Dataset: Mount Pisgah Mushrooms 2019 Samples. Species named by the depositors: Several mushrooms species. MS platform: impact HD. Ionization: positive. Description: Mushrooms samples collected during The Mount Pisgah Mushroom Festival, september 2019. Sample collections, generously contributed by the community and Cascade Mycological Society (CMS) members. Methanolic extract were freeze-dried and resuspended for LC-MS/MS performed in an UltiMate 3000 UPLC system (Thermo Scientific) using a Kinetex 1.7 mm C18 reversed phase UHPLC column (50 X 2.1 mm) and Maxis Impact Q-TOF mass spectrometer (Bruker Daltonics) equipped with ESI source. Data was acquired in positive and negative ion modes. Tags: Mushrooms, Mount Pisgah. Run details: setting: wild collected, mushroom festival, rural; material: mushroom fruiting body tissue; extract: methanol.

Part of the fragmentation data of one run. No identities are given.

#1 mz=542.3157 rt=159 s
201.1046 / 10000
86.0658 / 6152
229.1374 / 5171
70.0329 / 4385
169.1120 / 3940
185.1448 / 3643
129.0758 / 3618
183.1279 / 3406
230.0958 / 3362
169.0747 / 3318

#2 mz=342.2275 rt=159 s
86.0662 / 10000
116.0435 / 6030
186.0559 / 4514
199.1606 / 4341
102.0266 / 1891
168.0437 / 1572
173.0703 / 1268
70.0326 / 1073
129.0765 / 770
197.1085 / 761

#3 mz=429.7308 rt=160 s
201.1039 / 10000
86.0661 / 2822
197.0836 / 1631
184.0535 / 1110
132.0763 / 1104
202.1073 / 1085
214.1118 / 938
229.1012 / 833
215.1199 / 801
171.0906 / 773

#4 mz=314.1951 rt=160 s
243.1546 / 10000
70.0330 / 6973
86.0661 / 4800
141.0784 / 4072
110.0427 / 2974
266.1730 / 2478
146.0926 / 1993
129.0767 / 1847
183.1288 / 1819
120.0538 / 1647

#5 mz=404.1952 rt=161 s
86.0659 / 10000
120.0537 / 4836
146.0940 / 4663
221.0741 / 4634
102.0270 / 4490
175.0643 / 4141
197.1096 / 4065
129.0761 / 4055
231.0807 / 3708
84.0137 / 3623

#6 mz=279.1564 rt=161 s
120.0541 / 10000
86.0662 / 3647
84.0140 / 1272
166.0643 / 1238
103.0259 / 800
121.0578 / 720
69.0365 / 448
136.0372 / 442
186.0715 / 402
131.0241 / 303

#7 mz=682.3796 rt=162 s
387.1790 / 10000
197.1091 / 8569
169.1116 / 5557
682.3782 / 3015
296.1837 / 2220
388.1821 / 1962
336.1566 / 1436
486.2523 / 1407
198.1120 / 1144
254.1342 / 721

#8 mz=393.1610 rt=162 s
130.0243 / 10000
262.1508 / 4385
217.0640 / 3066
84.0138 / 2803
120.0542 / 2277
137.9969 / 1912
154.0268 / 1650
136.0490 / 1394
175.0654 / 1194
120.9685 / 1189

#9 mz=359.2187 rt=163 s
86.0661 / 10000
200.1198 / 7583
201.1042 / 6641
141.0779 / 6074
155.0950 / 5830
183.0921 / 5728
166.0641 / 2649
156.0789 / 2551
212.0733 / 2184
229.1003 / 1683

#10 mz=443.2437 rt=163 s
201.1041 / 10000
86.0659 / 3074
229.1008 / 3054
187.0875 / 2637
357.1701 / 2634
230.1218 / 2395
116.0434 / 2333
164.0847 / 1545
120.0536 / 1373
215.1206 / 1312

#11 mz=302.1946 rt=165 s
86.0659 / 10000
143.0936 / 8101
132.0768 / 2295
189.1033 / 1066
129.0767 / 964
142.0984 / 659
171.0906 / 620
144.0973 / 498
87.0687 / 408
75.0237 / 392

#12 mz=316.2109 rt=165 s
86.0659 / 10000
157.1107 / 5469
70.0324 / 2013
141.0778 / 1746
132.0763 / 1733
188.0503 / 1306
146.0927 / 1282
144.0564 / 1263
120.0548 / 1031
146.0368 / 762

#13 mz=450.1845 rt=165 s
120.0542 / 10000
145.0372 / 4189
177.0112 / 3440
130.0243 / 3203
279.1564 / 3015
86.0661 / 2340
199.0521 / 2098
175.0638 / 1835
99.0259 / 1483
195.0246 / 1302

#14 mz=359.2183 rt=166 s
201.1041 / 10000
86.0658 / 5596
156.0784 / 3459
141.0779 / 2102
183.0922 / 2007
166.0635 / 1370
202.1070 / 1320
212.0732 / 1127
229.1015 / 914
263.1239 / 839

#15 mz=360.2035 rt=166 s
201.1042 / 10000
86.0659 / 3967
156.0789 / 3691
141.0779 / 2139
183.0921 / 1655
155.0943 / 1085
200.1193 / 963
120.0543 / 797
263.1244 / 779
166.0638 / 766

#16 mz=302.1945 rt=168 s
86.0660 / 10000
143.0938 / 4377
132.0764 / 4158
189.1035 / 1929
142.0982 / 1415
129.0769 / 1205
120.0540 / 645
171.0913 / 597
87.0691 / 549
72.0484 / 404

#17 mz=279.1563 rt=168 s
120.0541 / 10000
86.0661 / 2625
136.0370 / 2162
217.1038 / 1236
103.0260 / 1193
131.0587 / 1172
121.0570 / 839
107.0218 / 736
105.0416 / 720
173.1124 / 460

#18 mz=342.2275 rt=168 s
183.1286 / 10000
229.1381 / 8652
86.0661 / 8545
70.0325 / 6260
186.0553 / 3120
185.1437 / 2090
154.0273 / 1873
132.0761 / 1476
211.1262 / 1406
129.0768 / 1381

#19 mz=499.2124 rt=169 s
499.2118 / 10000
155.9889 / 3850
285.0082 / 2917
86.0660 / 1793
223.0885 / 1699
129.0768 / 1299
70.0323 / 955
215.1199 / 931
301.1064 / 881
120.0547 / 874

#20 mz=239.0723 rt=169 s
239.0719 / 10000
191.0974 / 6748
134.0229 / 1763
135.0291 / 1556
105.0430 / 1390
103.0262 / 1197
108.0162 / 1180
120.0549 / 904
91.0259 / 789
84.0510 / 776

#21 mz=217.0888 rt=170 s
155.0468 / 10000
111.0164 / 6982
173.0590 / 3833
83.0185 / 3401
101.0310 / 2542
113.0323 / 1968
127.0489 / 1583
217.0878 / 864
99.0143 / 859
129.0292 / 530

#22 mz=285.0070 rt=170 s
108.0166 / 10000
155.9881 / 8184
92.0196 / 7363
129.9903 / 936
109.0201 / 703
110.0333 / 682
156.9916 / 620
65.0059 / 424
131.9889 / 319
93.0234 / 300

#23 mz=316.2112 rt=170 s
86.0659 / 10000
157.1103 / 4744
132.0768 / 3250
159.0688 / 2358
203.1199 / 1516
188.0505 / 1511
132.0556 / 922
170.0373 / 761
146.0344 / 641
120.0558 / 640

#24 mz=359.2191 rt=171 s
186.1030 / 10000
141.0778 / 9551
201.1044 / 8486
86.0659 / 5791
169.0751 / 5259
127.0607 / 4807
146.0937 / 2900
156.0789 / 2482
72.0486 / 2473
152.0470 / 1643

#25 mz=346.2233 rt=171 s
86.0661 / 10000
185.1444 / 2844
187.1240 / 2397
142.0992 / 1487
132.0762 / 1333
199.1618 / 1235
120.0544 / 1044
72.0479 / 999
233.1331 / 923
166.0636 / 640

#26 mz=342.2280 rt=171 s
229.1371 / 10000
86.0659 / 6914
70.0327 / 2488
185.1437 / 2389
183.1292 / 2162
183.0932 / 1296
72.0485 / 1033
132.0757 / 901
230.1406 / 818
231.1528 / 787

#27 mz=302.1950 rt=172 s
143.0936 / 10000
86.0660 / 7368
72.0481 / 2153
146.0928 / 1494
132.0766 / 1409
120.0546 / 1052
203.1201 / 704
110.0429 / 621
144.0975 / 565
129.0779 / 519

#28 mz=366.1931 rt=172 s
120.0539 / 10000
173.1062 / 7808
166.0639 / 5835
86.0658 / 4792
136.0366 / 4475
253.1031 / 2883
207.0933 / 1306
219.1306 / 1287
129.0767 / 1216
110.0430 / 1122

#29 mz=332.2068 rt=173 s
159.0899 / 10000
86.0661 / 4111
146.0938 / 3745
302.1482 / 3726
72.0484 / 2512
284.1369 / 2437
173.1069 / 2213
114.0639 / 1584
136.0373 / 1375
149.0722 / 1000

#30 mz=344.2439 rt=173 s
86.0661 / 10000
185.1440 / 6025
72.0483 / 2108
187.1238 / 1396
132.0762 / 1338
231.1538 / 975
183.1285 / 925
70.0324 / 773
213.1415 / 750
229.1384 / 663

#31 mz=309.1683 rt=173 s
136.0504 / 10000
120.0539 / 7012
119.0229 / 1731
91.0242 / 1543
86.0658 / 992
103.0254 / 717
137.0525 / 714
152.0332 / 637
146.0942 / 538
147.0210 / 240

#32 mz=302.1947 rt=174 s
129.0765 / 10000
86.0656 / 7075
72.0486 / 4509
146.0929 / 3787
143.0948 / 3333
172.0865 / 917
130.0610 / 885
120.0542 / 865
136.0386 / 833
242.1198 / 681

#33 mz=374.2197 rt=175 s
201.1038 / 10000
183.0921 / 8857
146.0938 / 5137
86.0659 / 4475
102.0258 / 2308
156.0785 / 2180
138.0667 / 1821
72.0483 / 1759
84.0137 / 1482
243.1178 / 996

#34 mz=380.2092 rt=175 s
187.1238 / 10000
120.0540 / 9736
221.1103 / 5981
86.0660 / 4319
166.0648 / 2722
290.1598 / 2603
142.0965 / 1888
101.0422 / 1577
378.1840 / 1357
152.0341 / 1301

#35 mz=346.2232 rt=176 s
86.0660 / 10000
185.1441 / 9478
173.1068 / 6382
120.0541 / 5049
72.0485 / 4226
146.0933 / 3611
175.0654 / 2158
235.0903 / 1869
128.0809 / 1761
231.1524 / 1602

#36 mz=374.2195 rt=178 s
146.0934 / 10000
197.1088 / 8354
201.1035 / 7871
200.0718 / 5938
257.1343 / 5288
86.0657 / 5166
102.0262 / 5112
72.0485 / 3933
168.0436 / 2908
263.1233 / 2803

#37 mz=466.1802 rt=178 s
86.0655 / 10000
120.0542 / 6836
332.1613 / 6455
166.0646 / 4763
209.0594 / 3779
185.1442 / 3352
136.0494 / 2954
187.0504 / 2347
279.1158 / 2324
253.1019 / 2058

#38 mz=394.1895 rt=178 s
120.0545 / 10000
186.1033 / 3354
136.0511 / 2854
235.0907 / 2751
180.0805 / 2083
141.0779 / 1874
169.0758 / 1476
86.0652 / 1398
175.0646 / 1373
172.0403 / 1219

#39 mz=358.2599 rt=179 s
86.0661 / 10000
199.1609 / 5425
168.0439 / 2791
186.0552 / 2085
200.0726 / 1130
245.1696 / 947
116.0442 / 665
140.0461 / 573
87.0686 / 456
200.1621 / 385

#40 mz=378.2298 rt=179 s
120.0542 / 10000
86.0662 / 6001
185.1443 / 4836
186.0561 / 3438
136.0507 / 3269
229.1373 / 2542
176.0858 / 2507
154.0259 / 1735
70.0321 / 1316
221.1094 / 1246

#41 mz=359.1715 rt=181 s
200.0723 / 10000
168.0435 / 9434
140.0461 / 2156
112.0486 / 1134
228.0688 / 957
169.0465 / 874
126.0286 / 791
201.0753 / 740
84.9984 / 439
170.0596 / 422

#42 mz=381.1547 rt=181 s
268.0644 / 10000
381.1537 / 9351
120.0543 / 5225
173.1065 / 3621
180.0803 / 2307
128.0808 / 1101
269.0679 / 1007
121.0566 / 646
72.0485 / 562
136.0509 / 491

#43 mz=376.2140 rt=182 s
120.0542 / 10000
263.1239 / 3628
200.0729 / 2133
168.0432 / 1587
219.1305 / 1478
229.1368 / 1348
86.0657 / 991
70.0327 / 977
279.1554 / 834
166.0638 / 674

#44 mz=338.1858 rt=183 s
292.1778 / 10000
338.1850 / 2278
185.0774 / 2062
293.1812 / 1681
276.1819 / 1549
120.0532 / 781
127.0069 / 656
86.0665 / 459
320.1728 / 396
126.0000 / 367

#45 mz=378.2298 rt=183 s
120.0539 / 10000
185.1441 / 8599
86.0662 / 7153
229.1366 / 4500
72.0483 / 2754
166.0632 / 2551
202.0807 / 1847
213.1410 / 1765
143.0032 / 1753
70.0330 / 1727

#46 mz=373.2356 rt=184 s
86.0662 / 10000
200.1206 / 8564
155.0950 / 7793
183.0924 / 5894
141.0774 / 5601
201.1041 / 4534
146.0937 / 3696
166.0642 / 2400
120.0541 / 2314
229.1376 / 2258

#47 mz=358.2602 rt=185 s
86.0660 / 10000
199.1603 / 4722
314.1606 / 1400
87.0707 / 640
197.1092 / 551
245.1699 / 544
200.1654 / 503
132.0777 / 448
130.0606 / 388
202.0836 / 323

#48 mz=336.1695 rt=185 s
292.1778 / 10000
336.1698 / 3762
293.1809 / 1615
290.1617 / 1119
274.1656 / 921
248.1492 / 431
318.1577 / 384
246.1697 / 303
272.1509 / 214
294.1840 / 199

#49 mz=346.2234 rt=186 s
173.1071 / 10000
86.0656 / 9976
136.0372 / 7524
146.0944 / 7231
120.0542 / 4404
180.0815 / 2805
292.1786 / 2140
233.1331 / 1863
185.1446 / 1414
201.1048 / 1364

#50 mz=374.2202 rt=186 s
201.1040 / 10000
86.0661 / 3525
156.0789 / 3132
146.0933 / 2068
141.0776 / 1771
202.1074 / 974
183.0921 / 892
155.0948 / 616
120.0540 / 611
200.1196 / 596

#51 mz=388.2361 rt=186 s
215.1209 / 10000
86.0660 / 8545
197.1089 / 6299
146.0937 / 5112
129.0398 / 2800
170.0956 / 2194
102.0264 / 1919
84.0138 / 1848
196.1242 / 1186
216.1237 / 1163

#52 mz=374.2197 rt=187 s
201.1043 / 10000
86.0661 / 5171
146.0932 / 3669
156.0790 / 2876
141.0779 / 1755
229.1379 / 1664
183.0920 / 1479
120.0544 / 1043
202.1071 / 947
186.0555 / 716

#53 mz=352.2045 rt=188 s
292.1777 / 10000
352.2054 / 1752
293.1807 / 1576
120.0542 / 466
350.1861 / 428
180.0809 / 390
294.1840 / 246
245.0658 / 171
177.0805 / 141
201.0734 / 131

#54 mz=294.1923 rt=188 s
294.1930 / 10000
120.0543 / 9243
136.0367 / 6606
276.1819 / 5918
86.0662 / 2739
292.1696 / 2595
180.0806 / 1945
121.0571 / 849
277.1863 / 804
121.0387 / 660

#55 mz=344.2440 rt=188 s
171.1275 / 10000
146.0937 / 9741
72.0485 / 8667
173.1069 / 7275
86.0660 / 6812
245.1705 / 1356
199.1242 / 1246
128.0804 / 840
147.0956 / 732
172.1303 / 430

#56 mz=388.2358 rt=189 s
86.0661 / 10000
215.1208 / 9038
146.0936 / 7837
197.1093 / 7368
257.1336 / 2391
102.0261 / 1895
84.0137 / 1442
170.0960 / 1284
184.0522 / 1249
216.1236 / 1137

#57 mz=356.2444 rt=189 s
243.1540 / 10000
70.0325 / 2556
146.0933 / 2319
86.0663 / 2161
187.1233 / 1682
183.1285 / 1388
245.0669 / 1359
244.1565 / 1238
201.0732 / 869
186.0494 / 649

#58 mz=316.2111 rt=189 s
86.0661 / 10000
143.0939 / 9785
146.0938 / 3362
144.0782 / 1962
87.0696 / 496
105.0432 / 453
84.0499 / 326
120.0526 / 260
147.0927 / 258
145.0794 / 234

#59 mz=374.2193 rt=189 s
201.1040 / 10000
86.0661 / 4067
146.0937 / 2642
156.0791 / 1945
141.0782 / 1346
183.0918 / 1075
202.1071 / 878
184.0767 / 775
138.0669 / 418
88.0089 / 331

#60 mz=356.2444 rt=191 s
243.1539 / 10000
294.1838 / 3811
293.1810 / 2988
70.0327 / 2632
146.0933 / 1962
183.1282 / 1504
86.0659 / 1400
292.1767 / 1293
244.1576 / 1118
354.2080 / 1075
